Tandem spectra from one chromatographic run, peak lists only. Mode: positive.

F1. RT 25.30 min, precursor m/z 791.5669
184.0670[100],
731.5021[14],
86.0671[11],
186.0800[7],
607.5960[5],
185.1371[5],
162.9360[5]

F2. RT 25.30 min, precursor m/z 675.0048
550.9171[100],
382.8330[97],
508.9810[88],
424.6871[64],
467.0530[64],
397.9880[47],
424.9960[36],
466.6841[31],
523.9341[21],
440.0700[18],
481.7060[17],
184.0270[16],
573.7040[16],
508.5480[14]

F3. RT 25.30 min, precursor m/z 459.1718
383.3470[100],
159.0260[95],
300.0400[84],
225.0970[80],
166.9890[63],
149.0210[62],
226.0451[60],
240.0831[56],
239.1120[54],
221.0790[53],
299.0701[42],
73.0930[33],
149.9661[31],
221.9581[27]

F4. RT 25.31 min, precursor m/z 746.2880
184.0740[100],
185.0270[18],
287.3101[16],
286.3070[10],
86.1220[5]

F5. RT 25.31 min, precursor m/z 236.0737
219.0100[100],
140.9240[78],
94.9250[52],
56.9760[43],
180.1290[28],
57.9911[18],
178.9951[14],
105.0461[9],
76.9350[8],
101.9131[8],
104.0260[7],
161.9060[6],
218.2290[5],
175.9380[5]

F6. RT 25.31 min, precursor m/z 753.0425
183.8960[100],
482.3250[3]

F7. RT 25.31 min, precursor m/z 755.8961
184.0700[100],
185.8390[97],
87.8920[16]

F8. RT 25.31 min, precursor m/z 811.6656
184.1480[100],
184.9670[21],
86.2980[10],
125.2080[5]

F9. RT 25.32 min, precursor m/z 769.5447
184.0690[100],
185.0670[35],
186.0981[20],
86.1220[6]

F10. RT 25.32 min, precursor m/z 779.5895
184.0280[100],
596.5391[25],
720.5540[21],
574.4951[21],
146.8210[15],
185.1070[10],
594.7050[10],
595.6600[10],
148.8670[9],
125.0260[7],
478.2861[7],
719.4911[6],
528.5020[6],
208.0470[5]

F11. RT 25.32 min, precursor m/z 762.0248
183.9940[100],
185.0930[46],
186.1761[27],
124.9391[10],
578.6140[6],
185.8090[4],
187.2151[4],
361.2230[4],
586.4430[4],
101.1031[3]

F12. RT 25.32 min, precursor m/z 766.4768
183.9350[100],
184.9770[79],
527.3670[8],
626.5751[5],
526.3560[4],
481.4150[4]

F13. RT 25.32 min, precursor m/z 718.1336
577.5830[100],
184.0621[92],
184.9850[16],
576.5880[14],
575.5211[10],
86.0490[6],
538.5211[5],
81.0551[4],
147.0080[4],
594.5060[4],
123.1370[3]

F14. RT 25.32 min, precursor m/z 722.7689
184.0551[100],
598.5020[45],
146.9750[34],
185.0300[26],
598.9770[13],
576.5590[10],
186.0630[6],
81.0151[5],
598.1000[5],
68.9220[5],
123.1590[4],
314.3081[4],
135.1791[3],
264.0231[3]

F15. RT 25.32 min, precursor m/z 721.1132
184.0600[100],
597.5120[70],
146.9821[33],
575.5651[24],
185.0300[14],
239.0880[7],
598.0770[7],
95.0381[6],
108.9671[4],
465.1940[4],
575.1680[3]

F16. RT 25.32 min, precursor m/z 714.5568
591.5240[100],
146.9630[77],
183.9500[62],
569.5341[53],
592.0920[9],
384.7620[7],
569.2031[7],
426.9180[6],
697.6350[6],
468.8730[6],
483.7701[6],
605.9661[5],
473.3640[5],
510.8140[5]

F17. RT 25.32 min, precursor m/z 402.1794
226.0250[100],
225.0531[88],
296.0591[85],
240.0480[67],
222.1090[62],
239.1150[52],
99.0230[52],
300.0510[48],
295.0970[41],
221.0871[39],
171.0840[26],
167.0540[23],
149.0100[22],
100.0020[22]

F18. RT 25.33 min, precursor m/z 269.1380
99.0670[100],
56.9930[91],
158.1011[63],
100.0290[52],
54.9110[42],
71.0430[27],
68.8930[19],
158.8981[18],
228.0971[17],
70.0350[16],
88.1090[15],
109.0470[13],
95.1161[12],
93.0820[12]

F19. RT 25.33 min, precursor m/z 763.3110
287.2361[100],
286.2810[57],
184.1181[49],
747.4050[29],
623.5920[22],
592.5710[6],
716.6540[5],
511.4730[4],
146.9350[4]

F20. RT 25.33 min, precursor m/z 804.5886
184.0910[100],
621.5450[21],
86.0630[10],
745.5450[6],
146.9990[5]

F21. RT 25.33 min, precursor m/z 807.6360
184.1331[100],
624.5341[26],
185.0291[13],
146.9731[13],
748.5590[11],
86.1121[10],
602.5911[8],
623.5751[3]

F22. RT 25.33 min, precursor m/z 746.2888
184.0630[100],
185.0430[29],
186.0901[12],
287.3271[5],
288.3061[5],
385.3221[4]

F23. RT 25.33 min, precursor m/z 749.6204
184.0820[100],
185.0551[23],
186.0941[16],
386.3231[7],
385.3410[5],
86.0810[4]

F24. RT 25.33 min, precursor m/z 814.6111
184.0811[100],
755.5850[51],
185.0831[46],
186.0851[45],
631.5601[29],
146.9790[22],
86.0991[21],
186.9870[10],
609.5240[3],
124.9581[3],
81.0080[3]

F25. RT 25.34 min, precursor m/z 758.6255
183.9780[100]

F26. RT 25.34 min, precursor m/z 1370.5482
676.9421[100],
649.8281[88],
676.0491[87],
616.9620[70],
618.1390[49],
649.0590[46],
617.7230[38],
575.7590[34],
548.6111[25],
631.8290[22],
801.0891[21],
648.2730[21],
574.7180[20],
605.8470[20]

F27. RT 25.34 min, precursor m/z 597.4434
541.3851[100],
485.3580[99],
429.1820[10],
83.0520[7],
85.1110[5],
484.9580[5],
81.0110[4],
69.0010[4],
415.1620[3],
121.0280[3]

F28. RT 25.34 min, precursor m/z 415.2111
118.9540[100],
120.0500[59],
345.9630[15],
91.0700[9],
202.0750[7],
129.0130[7],
73.0600[7],
216.1470[6],
345.0540[5],
111.0960[5],
85.0350[3],
152.0990[3]

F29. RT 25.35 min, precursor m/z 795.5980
184.0610[100],
185.0560[33],
186.0961[23],
612.4650[9],
86.0551[9],
146.9890[5],
736.6170[4],
87.0321[3]

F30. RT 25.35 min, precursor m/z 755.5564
184.9900[100],
184.0040[80],
185.9410[47],
570.6370[5]

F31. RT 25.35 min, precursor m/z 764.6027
287.3361[100],
286.3230[58],
184.0760[53],
623.6141[38],
747.2770[34],
94.9901[5],
86.0930[5],
601.6600[5],
716.5120[4],
592.6121[4],
570.5881[4],
705.5140[4],
146.9580[3],
287.8130[3]

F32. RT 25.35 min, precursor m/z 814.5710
184.0970[100],
755.5610[52],
185.0961[43],
186.1001[38],
631.5240[35],
146.9931[27],
86.1070[19],
187.1051[10],
609.5910[4],
95.0650[4],
756.0171[3]

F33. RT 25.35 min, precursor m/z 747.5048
184.0820[100],
385.2800[31],
185.0170[30],
186.0611[12],
364.2531[10],
287.2740[4],
288.2461[4],
266.2650[4]

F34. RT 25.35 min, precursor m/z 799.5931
184.0370[100],
185.0500[33],
186.0140[23],
86.0741[7],
125.0510[3],
187.0771[3]

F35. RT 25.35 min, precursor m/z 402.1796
227.0791[100],
297.1111[86],
240.9921[69],
223.1021[59],
225.1100[53],
301.0270[43],
239.0291[35],
220.9421[29],
228.9401[27],
99.0711[26],
226.1470[24],
167.0050[22],
222.1600[20],
298.9920[20]

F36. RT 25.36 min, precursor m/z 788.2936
184.1171[100],
731.5400[67],
607.5151[25],
146.9250[24],
86.0451[16],
389.0370[15],
495.0880[15],
606.5291[8],
477.0150[6],
730.3101[5],
280.2480[5],
71.0220[4],
649.6570[4],
730.6431[4]

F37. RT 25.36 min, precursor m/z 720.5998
183.9960[100],
185.0741[15],
186.0791[12],
86.0380[4]

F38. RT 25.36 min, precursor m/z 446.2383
359.9750[100],
99.0171[83],
359.1090[38],
72.9430[25],
91.0620[24],
167.1120[18],
342.0750[16],
203.0070[15],
149.0161[15],
325.9970[14],
204.1230[12],
205.1580[11],
341.0730[7],
185.0060[7]

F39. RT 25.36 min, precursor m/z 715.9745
184.1160[100],
575.5571[20],
576.5220[19],
86.0501[6],
427.9040[3]

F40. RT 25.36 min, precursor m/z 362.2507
149.0800[100],
251.1160[63],
56.9640[58],
307.1460[31],
202.0201[8],
95.1230[8],
102.0481[7],
123.0911[6],
99.0111[5],
345.3440[5],
327.2180[5],
68.9420[5],
71.0700[5],
284.7260[5]

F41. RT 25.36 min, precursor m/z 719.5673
184.0831[100],
185.0220[31],
186.0421[12],
578.6221[6],
86.0640[4]

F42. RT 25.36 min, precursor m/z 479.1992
372.1010[100],
241.2280[63],
227.0660[59],
298.1230[52],
423.2810[49],
86.0781[42],
224.9930[39],
223.0850[39],
420.2491[38],
301.9900[37],
149.0110[34],
142.0880[33],
168.0450[31],
239.0310[31]

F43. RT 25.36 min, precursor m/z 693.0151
552.9830[100],
384.6910[49],
511.0100[45],
526.1600[42],
468.7831[38],
426.7380[37],
584.9220[33],
483.9140[19],
525.7961[18],
356.4310[16],
469.2860[16],
485.0930[14],
553.3791[13],
398.8521[13]

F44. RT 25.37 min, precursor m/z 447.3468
148.9200[100],
361.9310[46],
149.9781[34],
72.9950[23],
71.0620[19],
360.9410[17],
170.9501[14],
359.8460[14],
56.9400[13],
360.1840[11],
151.0761[11],
225.8140[9],
199.0790[8],
74.0880[8]

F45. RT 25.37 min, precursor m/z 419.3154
171.0990[100],
71.0410[80],
57.0040[57],
149.0180[47],
172.1541[39],
84.9500[34],
121.0741[19],
149.8200[19],
85.9440[18],
94.9820[14],
111.0980[14],
271.0330[13],
255.3120[13],
137.1611[13]

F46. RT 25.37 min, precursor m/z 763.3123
184.1071[100],
287.2820[70],
624.5250[61],
288.2430[53],
86.1010[20],
748.3030[20],
286.2241[15],
147.0200[15],
163.8991[14],
184.8331[12],
582.5010[8],
706.5780[7],
592.5591[7],
602.6600[7]

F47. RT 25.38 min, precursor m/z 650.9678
551.9401[100],
467.7660[63],
509.9950[52],
583.9190[34],
524.8911[34],
355.9191[26],
383.8740[25],
482.8580[24],
425.6900[21],
510.3170[16],
426.0550[15],
624.0970[14],
556.8101[10],
72.9780[10]

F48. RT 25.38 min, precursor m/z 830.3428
648.4930[100],
184.0340[51],
772.4951[31],
86.0800[23],
773.3651[21],
147.0630[20],
269.2661[10],
647.5220[8],
648.9991[8],
626.5800[7],
729.4060[7],
490.0310[7],
268.2220[5],
184.9940[5]

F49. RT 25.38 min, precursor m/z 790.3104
184.1270[100],
732.5580[42],
162.9001[21],
86.0960[15],
185.0170[13],
608.5340[11],
388.9651[11],
495.0810[11],
146.9900[10],
478.0770[8],
731.6190[6],
496.1300[6],
70.9760[5],
650.6400[5]

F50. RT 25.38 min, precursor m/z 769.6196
184.1210[100],
185.0210[38],
186.0170[25],
187.0531[3]

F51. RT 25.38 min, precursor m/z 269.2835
98.9301[100],
54.9971[35],
57.0311[11],
81.0340[7],
83.1151[6],
71.0790[6],
69.0261[6],
97.0901[5],
125.1460[4],
123.0440[4],
213.1561[4],
227.0771[3],
195.0331[3],
111.1110[3]

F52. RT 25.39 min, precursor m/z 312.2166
240.0090[100],
222.1370[94],
239.1170[66],
56.9691[48],
226.1100[38],
249.2250[38],
221.0860[34],
72.9741[29],
224.9730[26],
91.0400[24],
267.2400[18],
149.0760[13],
228.0021[11],
68.9880[11]

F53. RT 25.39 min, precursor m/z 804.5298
184.0750[100],
621.5430[30],
745.5190[12],
86.1021[10],
146.9660[6]

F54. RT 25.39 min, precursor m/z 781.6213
184.0510[100],
598.4730[54],
146.9100[27],
722.5491[25],
576.5311[18],
86.1011[14],
185.0851[12],
597.5291[7]

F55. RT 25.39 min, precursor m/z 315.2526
203.1160[100],
139.0370[98],
91.0851[67],
148.9951[59],
81.0340[41],
92.0691[40],
56.9240[35],
185.1180[34],
226.0720[32],
71.0370[31],
93.0230[29],
227.1030[22],
225.0690[20],
111.1180[18]

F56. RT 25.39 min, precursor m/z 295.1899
225.0350[100],
91.0741[25],
73.0691[24],
226.9740[18],
56.9530[6]

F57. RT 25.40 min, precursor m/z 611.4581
555.4540[100],
499.3990[31],
356.1331[11],
355.0690[9],
443.3260[3]

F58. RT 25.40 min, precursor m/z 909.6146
283.1420[100],
282.8240[78],
649.7090[44],
183.9830[44],
308.0150[35],
632.5000[30],
358.9451[29],
86.0180[28],
630.7151[23],
359.8700[23],
356.1190[20],
221.0660[20],
282.2070[19],
109.1450[19]

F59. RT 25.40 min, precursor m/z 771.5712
184.0661[100],
185.0311[32],
728.5960[21],
630.5640[19],
186.0190[15],
647.5920[12],
187.0550[8],
163.9500[7],
86.0450[6],
146.9680[5],
120.9170[5],
588.5150[4]

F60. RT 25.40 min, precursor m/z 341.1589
99.0580[100],
73.0210[87],
91.0650[84],
324.9341[32],
54.9490[14],
57.0301[11],
70.9620[6],
81.0430[6],
285.2561[5],
94.9631[5],
225.1040[4],
74.9390[3]

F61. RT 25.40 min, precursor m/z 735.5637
183.9720[100],
611.5400[45],
185.0730[36],
146.9321[32],
589.5471[22],
186.0660[20],
735.5740[11],
86.0620[5]

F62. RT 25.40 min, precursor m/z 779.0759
184.0350[100],
638.4821[92],
357.0421[87],
357.8280[65],
359.0401[50],
356.0640[44],
361.8531[39],
360.9660[38],
354.9731[36],
362.8291[36],
359.8251[35],
545.0130[34],
513.9120[31],
73.0060[31]

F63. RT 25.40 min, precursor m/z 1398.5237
674.9160[100],
673.9260[38],
503.7440[36],
587.8691[36],
616.9010[33],
461.8791[27],
675.8051[23],
529.6020[22],
675.3050[22],
590.9991[22],
615.9171[20],
489.8241[19],
690.1130[18],
462.4150[18]

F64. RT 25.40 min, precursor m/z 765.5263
624.5550[100],
184.0880[86],
288.2600[46],
287.2050[41],
748.3860[25],
582.6140[22],
163.9410[21],
706.5820[17],
185.1291[11],
722.5600[11],
86.0810[10],
286.2740[9],
146.9131[8],
602.4960[6]

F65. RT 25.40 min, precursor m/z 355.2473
285.0331[100],
91.0690[80],
72.9721[63],
56.9720[17],
249.1750[10],
268.8400[8],
269.1871[5],
267.2031[5],
95.0090[5],
81.0480[4],
221.0970[4],
277.0910[3]

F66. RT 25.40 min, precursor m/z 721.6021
184.0491[100],
597.5060[34],
185.0550[27],
146.9940[23],
186.0420[15],
575.5050[12],
86.1220[5]

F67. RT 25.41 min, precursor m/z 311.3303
239.0611[100],
221.0280[74],
225.0450[44],
72.9681[23],
91.1020[16],
57.0541[13],
69.0331[10],
109.0380[8],
83.0360[8],
226.9571[7],
81.0690[5],
71.0521[5],
135.0890[5],
121.0440[4]

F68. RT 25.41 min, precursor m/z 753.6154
183.7790[100],
87.9610[21],
126.0210[12],
185.7990[7],
483.3660[5],
571.6770[4],
482.3850[4]

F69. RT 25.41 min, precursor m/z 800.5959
184.1100[100],
185.0981[29],
186.0291[27],
86.0240[8],
187.0780[7]

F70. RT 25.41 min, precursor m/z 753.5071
183.8500[100],
183.1740[15],
482.3620[8],
570.6370[4],
511.4200[4],
464.3930[3]

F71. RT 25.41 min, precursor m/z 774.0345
355.0851[100],
357.1041[87],
356.0790[56],
184.0361[49],
299.0670[43],
359.0520[42],
360.9530[36],
146.9570[34],
592.5870[33],
284.9930[31],
73.0780[29],
431.1440[26],
301.0511[23],
286.9950[21]

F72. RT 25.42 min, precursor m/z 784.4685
183.9030[100],
496.4480[5],
104.9840[5],
601.6320[3]

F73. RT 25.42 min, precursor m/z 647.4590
591.4260[100],
535.4130[38],
441.2061[8],
591.8920[6],
184.0660[5],
385.1900[5],
479.3410[4]

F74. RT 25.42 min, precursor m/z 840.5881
781.5220[100],
657.4860[82],
184.0280[63],
146.9890[44],
635.4891[21],
83.0250[11],
782.0170[10],
478.2810[10],
490.2950[6],
96.9390[6],
71.0120[5],
95.1320[5],
502.4030[5],
305.9371[4]

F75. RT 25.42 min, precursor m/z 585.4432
473.3330[100],
529.4661[69],
417.3110[8],
473.9810[4]

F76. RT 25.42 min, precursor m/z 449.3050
393.2380[100],
337.1631[38],
363.0160[4],
56.9560[3]

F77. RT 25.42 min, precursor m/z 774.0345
184.0730[100],
354.9991[42],
358.9590[17],
185.0500[16],
298.9691[14],
285.0290[11],
429.0651[7],
371.0970[7],
86.1141[6],
72.9751[5],
223.0280[4],
91.1171[4],
341.1150[3]

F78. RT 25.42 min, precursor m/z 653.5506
95.0930[100],
119.0900[61],
80.9740[58],
67.0130[52],
97.0661[50],
91.0761[46],
71.0460[43],
109.1490[41],
93.1120[39],
341.2910[36],
79.0671[35],
133.0350[33],
203.2090[29],
85.0710[28]

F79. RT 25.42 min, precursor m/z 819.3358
184.1400[100],
636.5731[16],
185.0291[15],
86.0770[7],
760.5311[5],
147.0291[4]

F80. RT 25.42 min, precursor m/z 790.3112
183.9820[100],
526.4060[5],
506.4020[3]

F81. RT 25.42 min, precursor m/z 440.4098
340.3751[100],
283.3440[22],
133.0710[19],
300.2830[18],
85.0110[11],
58.9970[10],
201.9420[10],
69.0190[10],
383.3631[10],
57.0580[9],
101.1050[9],
370.7710[8],
96.0510[8],
89.0880[8]

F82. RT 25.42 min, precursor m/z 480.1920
104.1271[100],
184.0790[33],
86.1140[30],
240.1070[30],
180.9520[19],
339.2530[19],
124.9670[10],
60.0510[5],
241.1451[5],
296.9680[5],
298.9190[4]

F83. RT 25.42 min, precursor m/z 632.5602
337.2881[100],
335.2371[85],
597.4990[47],
95.0820[21],
81.0800[20],
261.1790[19],
109.1100[12],
135.1160[10],
66.9690[10],
121.0881[10],
163.1130[8],
93.0870[8],
69.0860[7],
123.0260[7]

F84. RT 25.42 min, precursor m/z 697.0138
554.9670[100],
527.9761[33],
512.8751[28],
470.9210[23],
587.0931[20],
428.8280[19],
637.1171[17],
121.0201[14],
401.8251[13],
203.0040[11],
553.0520[11],
513.2730[10],
73.0570[10],
499.0871[9]

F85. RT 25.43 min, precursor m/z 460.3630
301.0750[100],
225.0410[91],
227.1450[67],
149.0140[63],
167.0410[59],
384.3480[49],
239.1210[48],
158.9170[44],
226.8010[44],
221.1500[38],
298.9590[34],
299.9641[31],
240.1011[31],
240.7630[30]

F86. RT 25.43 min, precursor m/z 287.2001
98.9760[100],
68.9651[92],
54.9460[45],
57.0080[42],
270.9600[39],
160.9771[38],
95.1000[32],
268.9520[32],
161.8850[32],
269.3011[29],
148.9610[28],
227.2390[23],
147.1500[22],
133.0900[21]

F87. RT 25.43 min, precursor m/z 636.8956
513.0021[100],
471.8810[95],
427.8990[74],
95.0830[73],
484.8860[71],
402.7890[64],
498.0700[63],
555.8760[59],
458.5590[55],
428.9320[52],
457.7000[52],
66.9450[52],
443.7290[52],
435.2700[51]

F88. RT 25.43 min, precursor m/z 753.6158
184.1630[100],
184.9790[46],
186.0150[20],
570.6190[4]

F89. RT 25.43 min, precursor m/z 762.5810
184.0880[100],
185.0780[43],
186.1021[41],
187.1201[10],
85.9950[6]

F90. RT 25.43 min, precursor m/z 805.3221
184.0630[100],
622.4821[43],
746.6630[17],
185.1060[14],
146.9641[11],
86.0341[11],
621.4941[6],
600.5060[4]

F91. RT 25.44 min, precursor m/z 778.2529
184.0600[100],
637.5330[37],
357.1050[15],
595.5420[12],
719.5450[10],
86.1100[10],
146.8830[10],
355.1270[8],
358.9150[8],
358.0140[8],
361.0880[7],
73.0291[5],
285.0171[5],
362.0500[4]

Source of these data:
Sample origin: Homo sapiens
Mass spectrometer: Orbitrap Eclipse
Preparation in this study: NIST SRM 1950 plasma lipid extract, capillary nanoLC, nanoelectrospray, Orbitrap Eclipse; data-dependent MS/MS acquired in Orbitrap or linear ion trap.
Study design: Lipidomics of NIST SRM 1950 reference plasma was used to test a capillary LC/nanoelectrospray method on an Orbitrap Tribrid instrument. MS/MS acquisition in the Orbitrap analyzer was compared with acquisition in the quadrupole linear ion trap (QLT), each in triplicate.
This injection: material: plasma (NIST SRM 1950 reference material); method: MS/MS in quadrupole linear ion trap
Dataset: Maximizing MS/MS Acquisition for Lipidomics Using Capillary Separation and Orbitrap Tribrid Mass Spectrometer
